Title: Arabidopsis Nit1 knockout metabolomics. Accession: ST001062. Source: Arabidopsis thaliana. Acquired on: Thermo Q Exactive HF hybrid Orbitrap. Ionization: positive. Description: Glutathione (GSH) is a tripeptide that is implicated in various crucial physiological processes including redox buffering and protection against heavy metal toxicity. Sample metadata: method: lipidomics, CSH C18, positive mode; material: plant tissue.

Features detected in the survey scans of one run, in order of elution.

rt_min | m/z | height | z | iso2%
2.59 | 369.2408 | 7.1e5 | 1 | 40
2.59 | 735.4867 | 6.3e5 | 1 | 41
2.59 | 239.2370 | 6.2e5 | 1 | -
2.59 | 140.0684 | 5.7e5 | - | -
2.59 | 706.5031 | 4.2e5 | 1 | -
2.59 | 515.3968 | 3.8e5 | 2 | -
2.59 | 337.2931 | 3.7e5 | - | -
2.59 | 802.5235 | 3.4e5 | 1 | -
2.59 | 683.5445 | 3.9e6 | 1 | 10
2.59 | 313.2740 | 3.5e6 | 1 | -
2.59 | 593.2768 | 2.5e6 | 1 | 9
2.59 | 668.9743 | 3.2e5 | 2 | -
2.60 | 660.4223 | 2.5e6 | 1 | 9
2.61 | 674.4641 | 2.6e6 | 1 | 11
2.61 | 682.4039 | 7.1e5 | 1 | -
2.61 | 768.4824 | 3.4e5 | 1 | -
2.62 | 679.4193 | 2.8e6 | 1 | 12
2.62 | 695.3932 | 3.2e5 | 1 | -
2.62 | 285.2217 | 8.9e5 | 1 | -
2.62 | 214.0742 | 4.2e5 | - | -
2.62 | 794.5058 | 3.7e5 | 1 | -
2.62 | 702.4971 | 3.6e5 | 1 | -
2.63 | 141.0006 | 3.2e6 | 1 | 5
2.63 | 799.4616 | 1.0e6 | 1 | -
2.63 | 801.4760 | 4.8e5 | 1 | -
2.63 | 150.3535 | 3.2e5 | - | -
2.64 | 214.1056 | 3.7e5 | - | -
2.65 | 806.4592 | 2.3e6 | 1 | 13
2.65 | 828.4410 | 1.0e6 | 1 | 13
2.65 | 696.4822 | 4.6e5 | 1 | -
2.67 | 429.3485 | 3.1e5 | 1 | -
2.67 | 783.4666 | 1.9e6 | - | -
2.68 | 778.5119 | 5.8e5 | 1 | 18
2.68 | 226.9516 | 3.4e5 | - | -
2.69 | 435.3474 | 7.8e5 | 1 | -
2.70 | 457.3295 | 3.5e6 | 1 | 4
2.70 | 480.4055 | 1.0e6 | 1 | -
2.70 | 417.3369 | 9.8e5 | 1 | -
2.70 | 469.3296 | 3.6e5 | 1 | -
2.71 | 282.2220 | 7.5e5 | 1 | -
2.71 | 419.2775 | 5.2e5 | 1 | -
2.71 | 414.3220 | 3.6e5 | 1 | -
2.71 | 220.9347 | 4.2e5 | - | -
2.72 | 415.3002 | 3.7e5 | 1 | -
2.73 | 520.2833 | 4.5e5 | 1 | 25
2.74 | 790.5242 | 8.8e5 | 1 | 14
2.75 | 623.4080 | 2.7e6 | 1 | 10
2.75 | 600.4174 | 2.5e6 | - | -
2.75 | 565.4049 | 1.1e6 | 1 | -
2.75 | 181.1225 | 7.7e5 | - | -
2.75 | 664.4563 | 5.7e5 | 1 | -
2.75 | 654.4352 | 2.2e6 | 1 | 7
2.75 | 676.4173 | 7.1e5 | 1 | -
2.75 | 698.3993 | 3.5e5 | 1 | -
2.76 | 646.4845 | 1.1e6 | 1 | 13
2.76 | 308.2954 | 4.3e5 | 1 | -
2.77 | 163.1330 | 1.5e6 | - | -
2.78 | 379.2824 | 1.1e6 | 1 | -
2.78 | 678.4719 | 8.0e5 | 1 | -
2.78 | 520.3694 | 4.2e5 | 1 | -
2.80 | 214.1021 | 1.1e6 | - | -
2.80 | 216.9231 | 3.4e5 | - | -
2.82 | 431.3850 | 3.8e6 | 1 | 3
2.82 | 228.1963 | 3.6e6 | 1 | -
2.82 | 770.4594 | 2.3e6 | 1 | 8
2.82 | 408.3091 | 2.2e6 | 1 | -
2.82 | 226.1805 | 1.9e6 | 1 | -
2.82 | 792.4413 | 1.1e6 | 1 | 12
2.82 | 1059.8460 | 8.6e5 | 1 | -
2.82 | 814.4235 | 4.6e5 | 1 | -
2.82 | 244.1913 | 4.1e5 | - | -
2.83 | 270.2432 | 1.1e6 | 1 | -
2.83 | 419.2953 | 3.5e5 | 1 | -
2.85 | 567.4208 | 6.5e5 | 1 | -
2.87 | 776.5086 | 1.8e6 | 1 | 22
2.87 | 799.4618 | 1.2e6 | 1 | -
2.87 | 357.3005 | 5.8e5 | 1 | -
2.87 | 565.4050 | 4.3e5 | 1 | -
2.87 | 447.2701 | 3.5e5 | - | -
2.87 | 441.2533 | 3.5e5 | - | -
2.87 | 794.5054 | 3.2e5 | - | -
2.88 | 636.4246 | 2.5e6 | - | -
2.88 | 374.3270 | 9.2e5 | 1 | -
2.88 | 783.4669 | 8.8e5 | - | -
2.88 | 658.4071 | 8.0e5 | 1 | -
2.88 | 150.3536 | 4.4e5 | - | -
2.89 | 680.3891 | 4.0e5 | 1 | -
2.90 | 637.4277 | 9.6e5 | - | -
2.90 | 129.1024 | 3.2e5 | - | -
2.90 | 367.2825 | 3.2e5 | - | -
2.91 | 623.4081 | 3.1e6 | 1 | 12
2.91 | 796.5211 | 1.3e6 | 1 | 14
2.91 | 646.4846 | 7.1e5 | 1 | 15
2.91 | 824.5494 | 4.1e5 | 1 | -
2.91 | 746.4938 | 4.0e5 | 1 | -
2.92 | 1071.6398 | 2.8e6 | 1 | 20
2.92 | 801.4781 | 1.9e6 | 1 | 15
2.92 | 1066.6843 | 1.6e6 | 1 | 28
2.92 | 583.4375 | 1.2e6 | 1 | 9
2.92 | 780.5271 | 1.1e6 | 1 | 13
2.92 | 829.5081 | 4.3e5 | 1 | -
2.92 | 1094.7147 | 3.5e5 | - | -
2.92 | 501.3560 | 3.2e5 | - | -
2.93 | 760.4771 | 1.2e6 | 1 | -
2.93 | 745.4898 | 6.4e5 | - | -
2.93 | 774.4929 | 4.5e5 | 1 | -
2.93 | 824.5059 | 3.4e5 | 1 | -
2.94 | 757.4674 | 9.6e5 | 1 | 14
2.94 | 779.4487 | 3.3e5 | - | -
2.95 | 431.3525 | 5.5e5 | 1 | -
2.95 | 494.4209 | 3.3e5 | 1 | -
2.96 | 850.5218 | 2.6e6 | 1 | 13
2.96 | 471.3451 | 1.4e6 | 1 | -
2.96 | 734.4614 | 9.9e5 | 1 | -
2.96 | 449.3633 | 5.3e5 | 1 | -
2.96 | 600.4168 | 2.2e6 | - | -
2.96 | 794.5346 | 1.5e6 | 1 | -
2.96 | 283.2635 | 1.1e6 | - | -
2.96 | 150.3536 | 7.1e5 | - | -
2.96 | 150.3575 | 4.6e5 | - | -
2.96 | 214.0743 | 4.2e5 | - | -
2.96 | 491.3527 | 4.1e5 | - | -
2.96 | 328.3214 | 4.0e5 | - | -
2.97 | 431.3847 | 3.3e6 | 1 | -
2.97 | 244.1911 | 3.1e6 | 1 | -
2.97 | 226.1805 | 2.1e6 | 1 | -
2.97 | 778.5114 | 1.6e6 | 1 | -
2.97 | 270.2431 | 1.4e6 | 1 | -
2.97 | 430.3645 | 4.2e5 | - | -
2.97 | 581.4215 | 3.9e5 | - | -
2.97 | 473.4322 | 3.6e5 | - | -
2.98 | 408.3090 | 1.8e6 | 1 | -
2.98 | 658.4454 | 5.0e5 | 1 | -
2.98 | 270.2796 | 4.7e5 | - | -
2.98 | 393.2794 | 3.6e5 | 1 | -
2.98 | 310.3109 | 3.2e5 | - | -
2.99 | 435.2702 | 9.5e5 | 1 | -
2.99 | 1161.3311 | 7.9e5 | 3 | -
2.99 | 455.3355 | 4.0e5 | - | -
2.99 | 1168.9920 | 3.7e5 | - | -
2.99 | 128.2572 | 3.5e5 | - | -
2.99 | 128.2943 | 3.4e5 | - | -
2.99 | 828.4990 | 3.1e5 | - | -
3.00 | 362.3269 | 3.9e6 | 1 | -
3.00 | 975.5663 | 1.4e6 | 1 | 17
3.00 | 796.5204 | 1.3e6 | 1 | 20
3.00 | 711.5760 | 1.1e6 | 1 | -
3.00 | 810.5292 | 1.1e6 | 1 | -
3.00 | 327.2898 | 1.0e6 | 1 | -
3.00 | 575.2663 | 9.8e5 | 1 | -
3.00 | 986.6062 | 7.1e5 | 1 | -
3.00 | 991.5620 | 5.8e5 | 1 | -
3.00 | 970.6108 | 5.6e5 | 1 | -
3.00 | 429.2529 | 5.0e5 | 1 | -
3.00 | 611.4678 | 4.9e5 | 1 | -
3.00 | 466.3750 | 4.2e5 | - | -
3.00 | 773.5501 | 3.6e5 | - | -
3.00 | 724.4413 | 3.6e5 | - | -
3.01 | 801.4776 | 2.3e6 | 1 | 9
3.01 | 599.4101 | 1.8e6 | - | -
3.01 | 792.5188 | 1.3e6 | 1 | -
3.01 | 284.2952 | 4.6e5 | - | -
3.01 | 497.2406 | 4.2e5 | - | -
3.01 | 829.5056 | 3.5e5 | 1 | -
3.01 | 371.2409 | 3.2e5 | - | -
3.02 | 550.3595 | 1.5e6 | 1 | 5
3.02 | 555.3149 | 1.0e6 | 1 | -
3.02 | 544.3645 | 4.5e5 | - | -
3.02 | 214.0803 | 1.4e6 | - | -
3.02 | 214.0706 | 3.6e5 | - | -
3.03 | 845.5038 | 6.3e5 | 1 | -
3.03 | 196.6195 | 4.1e5 | - | -
3.04 | 830.4569 | 1.7e6 | 1 | 10
3.04 | 973.5512 | 1.3e6 | 1 | -
3.04 | 715.4046 | 3.2e5 | - | -
3.05 | 827.4927 | 1.1e6 | 1 | -
3.05 | 748.4765 | 6.3e5 | 1 | -
3.05 | 745.4896 | 4.2e5 | - | -
3.05 | 968.5953 | 3.7e5 | 1 | -
3.05 | 1059.5953 | 1.4e6 | - | -
3.05 | 1143.9977 | 5.2e5 | - | -
3.05 | 820.5507 | 4.9e5 | - | -
3.05 | 427.7812 | 4.1e5 | 2 | -
3.05 | 464.3166 | 3.5e5 | 1 | -
3.06 | 1059.8459 | 3.5e6 | 2 | -
3.06 | 623.4080 | 2.6e6 | - | -
3.06 | 918.6620 | 2.5e6 | 2 | -
3.06 | 150.3535 | 1.4e6 | 2 | -
3.06 | 848.2787 | 8.6e5 | 1 | -
3.06 | 150.6043 | 6.0e5 | - | -
3.06 | 848.4798 | 5.8e5 | - | -
3.06 | 848.0788 | 5.4e5 | - | -
3.06 | 848.6791 | 5.1e5 | - | -
3.06 | 854.5553 | 4.9e5 | 1 | -
3.06 | 565.4045 | 4.3e5 | - | -
3.06 | 509.3632 | 3.7e5 | - | -
3.06 | 639.3813 | 3.6e5 | - | -
3.06 | 788.5428 | 3.4e5 | 1 | -
3.06 | 308.2077 | 3.4e5 | - | -
3.06 | 848.8802 | 3.2e5 | - | -
3.07 | 600.4169 | 3.6e6 | - | -
3.07 | 181.1225 | 2.2e6 | 1 | -
3.07 | 491.3524 | 1.0e6 | 1 | -
3.07 | 150.3575 | 9.3e5 | - | -
3.07 | 467.2796 | 6.3e5 | - | -
3.07 | 258.0979 | 5.5e5 | - | -
3.07 | 796.5527 | 5.1e5 | 1 | -
3.07 | 568.4235 | 4.0e5 | - | -
3.07 | 150.6082 | 3.9e5 | - | -
3.07 | 664.4339 | 3.6e5 | - | -
3.07 | 826.5604 | 3.4e5 | 1 | -
3.08 | 1076.9011 | 2.5e6 | 3 | -
3.08 | 188.0551 | 3.8e5 | - | -
3.08 | 1082.5729 | 4.5e5 | 3 | -
3.08 | 1084.2325 | 3.7e5 | 3 | -
3.09 | 780.5269 | 2.1e6 | 1 | 14
3.09 | 607.2923 | 2.0e6 | 1 | -
3.09 | 426.7732 | 4.9e5 | - | -
3.09 | 214.1459 | 3.2e5 | - | -
3.10 | 599.4105 | 3.6e6 | - | -
3.10 | 379.2635 | 2.7e6 | 1 | -
3.10 | 450.3795 | 1.7e6 | 1 | -
3.10 | 363.2687 | 1.0e6 | 1 | -
3.10 | 478.4110 | 7.1e5 | 1 | -
3.10 | 415.3424 | 6.9e5 | - | -
3.10 | 221.1538 | 4.7e5 | - | -
3.10 | 581.3994 | 4.7e5 | 1 | -
3.10 | 433.3528 | 4.5e5 | - | -
3.10 | 361.2528 | 3.3e5 | - | -
3.10 | 637.4248 | 3.2e5 | - | -
3.11 | 301.1413 | 3.5e6 | 1 | -
3.12 | 456.4206 | 3.8e5 | 1 | -
3.12 | 440.7889 | 3.4e5 | 2 | -
3.13 | 366.2643 | 8.2e5 | - | -
3.13 | 757.4655 | 4.0e5 | 1 | -
3.14 | 337.2531 | 4.8e5 | - | -
3.14 | 646.4852 | 4.1e5 | 1 | -
3.14 | 341.2689 | 3.3e5 | - | -
3.14 | 479.2516 | 1.9e6 | 1 | 30
3.14 | 567.4206 | 1.3e6 | 1 | -
3.14 | 624.4112 | 1.2e6 | - | -
3.14 | 788.5438 | 6.9e5 | 1 | -
3.14 | 754.4663 | 5.6e5 | - | -
3.14 | 483.2634 | 5.5e5 | - | -
3.14 | 387.2800 | 4.3e5 | - | -
3.14 | 146.0636 | 3.3e5 | - | -
3.15 | 1071.9034 | 3.0e6 | 3 | -
3.15 | 489.2807 | 2.0e6 | 1 | -
3.15 | 1099.6702 | 1.2e6 | - | -
3.15 | 811.4970 | 1.1e6 | - | -
3.15 | 812.5044 | 1.1e6 | - | -
3.15 | 770.5338 | 6.7e5 | - | -
3.15 | 1077.2442 | 5.1e5 | 3 | -
3.15 | 140.0684 | 4.5e5 | - | -
3.16 | 437.2668 | 3.6e6 | 1 | -
3.16 | 783.4664 | 2.3e6 | 1 | -
3.16 | 163.1331 | 1.6e6 | - | -
3.16 | 778.5096 | 8.4e5 | 1 | -
3.16 | 1156.0015 | 5.3e5 | 3 | -
3.16 | 265.2529 | 4.0e5 | - | -
3.16 | 814.5583 | 3.3e5 | - | -
3.17 | 445.3700 | 3.6e6 | 1 | -
3.17 | 463.3787 | 2.7e6 | 1 | -
3.17 | 127.7018 | 9.5e5 | - | -
3.17 | 131.1625 | 9.4e5 | - | -
3.17 | 127.6647 | 8.6e5 | - | -
3.17 | 826.5612 | 8.1e5 | 1 | -
3.17 | 786.5288 | 7.6e5 | 1 | -
3.17 | 127.7390 | 6.4e5 | - | -
3.17 | 480.4057 | 5.4e5 | - | -
3.17 | 214.0742 | 4.3e5 | - | -
3.17 | 508.4368 | 3.5e5 | - | -
3.17 | 127.7049 | 3.4e5 | - | -
3.18 | 650.4639 | 1.3e6 | 1 | -
3.19 | 826.5218 | 1.7e6 | 1 | -
3.19 | 844.4989 | 6.0e5 | - | -
3.19 | 852.5772 | 3.7e5 | 1 | -
3.20 | 787.4925 | 2.0e6 | 1 | -
3.20 | 341.3058 | 5.2e5 | - | -
3.20 | 209.0810 | 4.1e5 | - | -
3.20 | 803.4933 | 3.7e5 | - | -
3.20 | 376.3426 | 3.3e5 | - | -
3.20 | 918.6621 | 3.5e6 | 2 | -
3.20 | 600.4177 | 3.2e6 | - | -
3.20 | 599.4107 | 1.6e6 | - | -
3.20 | 150.3536 | 1.1e6 | - | -
3.20 | 359.3162 | 9.7e5 | - | -
3.20 | 150.3575 | 7.6e5 | - | -
3.20 | 491.3525 | 7.4e5 | - | -
3.20 | 150.6044 | 4.5e5 | - | -
3.20 | 150.6082 | 3.3e5 | - | -
3.20 | 509.3631 | 3.2e5 | - | -
3.21 | 828.4942 | 2.8e6 | - | -
3.21 | 813.5492 | 7.8e5 | - | -
3.21 | 833.4497 | 7.2e5 | 1 | -
3.21 | 951.5661 | 5.5e5 | - | -
3.21 | 385.3107 | 4.1e5 | - | -
3.21 | 830.4991 | 3.9e5 | - | -
3.22 | 310.3109 | 2.9e6 | 1 | -
3.22 | 666.4717 | 1.8e6 | 1 | -
3.22 | 781.5300 | 9.8e5 | 1 | -
3.22 | 688.4542 | 5.9e5 | - | -
3.22 | 212.0745 | 3.4e5 | - | -
3.22 | 324.2173 | 3.4e6 | - | -
3.22 | 301.1413 | 2.6e6 | 1 | -
3.22 | 436.3425 | 2.0e6 | 1 | 3
3.22 | 413.2668 | 1.5e6 | 1 | -
3.22 | 722.4769 | 1.2e6 | 1 | -
3.22 | 129.1024 | 4.0e5 | - | -
3.22 | 816.5178 | 3.4e5 | - | -
3.23 | 830.5551 | 2.9e6 | 1 | 11
3.23 | 975.5661 | 1.3e6 | 1 | 23
3.23 | 131.1625 | 9.9e5 | - | -
3.23 | 565.4048 | 6.8e5 | 1 | -
3.23 | 818.5304 | 6.6e5 | 1 | -
3.23 | 410.7785 | 4.9e5 | - | -
3.23 | 754.4673 | 3.6e5 | - | -
3.24 | 181.1224 | 1.9e6 | 1 | -
3.24 | 806.4565 | 1.6e6 | 1 | -
3.24 | 800.4453 | 5.4e5 | 1 | -
3.24 | 827.4928 | 4.5e5 | - | -
3.24 | 849.5892 | 3.2e5 | - | -
3.25 | 812.5446 | 1.9e6 | - | -
3.25 | 527.3371 | 1.1e6 | 1 | -
3.25 | 190.6195 | 1.1e6 | - | -
3.25 | 786.5286 | 8.7e5 | 1 | -
3.25 | 190.6251 | 6.9e5 | - | -
3.25 | 190.8704 | 4.8e5 | - | -
3.25 | 783.4674 | 4.0e5 | - | -
3.25 | 717.4598 | 3.4e5 | - | -
3.25 | 190.8759 | 3.2e5 | - | -
3.25 | 814.5168 | 2.0e6 | - | -
3.25 | 829.5092 | 1.3e6 | 1 | -
3.25 | 1077.2438 | 9.0e5 | 3 | -
3.25 | 820.5495 | 7.8e5 | 1 | -
3.25 | 362.3421 | 5.1e5 | - | -
3.25 | 580.3800 | 3.7e5 | - | -
3.26 | 794.5341 | 3.9e6 | 1 | -
3.26 | 214.1021 | 1.1e6 | - | -
3.26 | 156.1134 | 9.5e5 | - | -
3.26 | 568.4237 | 6.8e5 | - | -
3.26 | 233.1125 | 5.4e5 | - | -
3.27 | 611.4678 | 3.2e6 | 1 | 12
3.27 | 489.3135 | 2.0e6 | 1 | -
3.27 | 285.2791 | 1.8e6 | - | -
3.27 | 791.5524 | 9.4e5 | 1 | 20
3.27 | 770.4976 | 8.3e5 | 1 | -
3.27 | 404.3726 | 7.5e5 | - | -
3.27 | 249.2580 | 7.4e5 | - | -
3.27 | 506.3391 | 6.3e5 | - | -
3.27 | 723.6326 | 5.0e5 | - | -
3.27 | 318.3010 | 3.5e5 | - | -
3.27 | 557.4437 | 2.8e6 | 2 | -
3.27 | 808.5581 | 2.8e6 | 1 | 13
3.27 | 773.5204 | 1.3e6 | 1 | -
3.27 | 736.5980 | 1.2e6 | 2 | -
3.27 | 431.3886 | 9.3e5 | - | -
3.27 | 660.4606 | 9.1e5 | 1 | -
3.27 | 682.4671 | 9.1e5 | - | -
3.27 | 754.5016 | 6.7e5 | 1 | -
3.27 | 393.2788 | 3.3e5 | - | -
3.28 | 365.3238 | 7.6e5 | - | -
3.28 | 970.6111 | 6.1e5 | 1 | -
3.28 | 752.4865 | 4.5e5 | - | -
3.28 | 785.5993 | 4.2e5 | - | -
3.28 | 491.3519 | 3.4e5 | - | -
3.28 | 471.3817 | 3.2e5 | - | -
3.29 | 776.5091 | 2.6e6 | 1 | 16
3.29 | 786.4860 | 2.4e6 | 1 | -
3.29 | 623.4078 | 1.8e6 | 1 | -
3.29 | 140.0684 | 8.6e5 | - | -
3.29 | 815.5204 | 6.4e5 | - | -
3.29 | 981.7166 | 4.6e5 | - | -
3.29 | 801.5774 | 4.4e5 | 1 | -
3.29 | 214.0709 | 4.0e5 | - | -
3.29 | 1055.5859 | 3.9e5 | - | -
3.29 | 758.4736 | 2.1e6 | 1 | -
3.29 | 806.5398 | 1.8e6 | 1 | -
3.29 | 335.2585 | 1.4e6 | - | -
3.29 | 798.5658 | 1.4e6 | 1 | -
3.29 | 304.2640 | 1.1e6 | - | -
3.29 | 790.5593 | 1.1e6 | - | -
3.29 | 810.4909 | 1.0e6 | - | -
3.29 | 420.2900 | 7.6e5 | - | -
3.29 | 744.5186 | 7.5e5 | 1 | -
3.29 | 770.5345 | 4.9e5 | 1 | -
3.29 | 822.5638 | 4.0e5 | - | -
3.29 | 1055.3344 | 3.4e5 | - | -
3.30 | 567.4206 | 2.6e6 | 1 | 9
3.30 | 449.2858 | 7.0e5 | - | -
3.30 | 627.4627 | 6.0e5 | 1 | -
3.30 | 848.5804 | 5.4e5 | - | -
3.30 | 753.5201 | 4.8e5 | - | -
3.30 | 439.3190 | 4.2e5 | - | -
3.30 | 804.5406 | 3.9e5 | - | -
3.30 | 609.4521 | 3.5e5 | - | -
3.31 | 1066.2371 | 2.1e6 | 3 | -
3.31 | 856.5717 | 9.8e5 | 1 | -
3.31 | 366.2643 | 8.4e5 | - | -
3.31 | 427.7812 | 7.3e5 | - | -
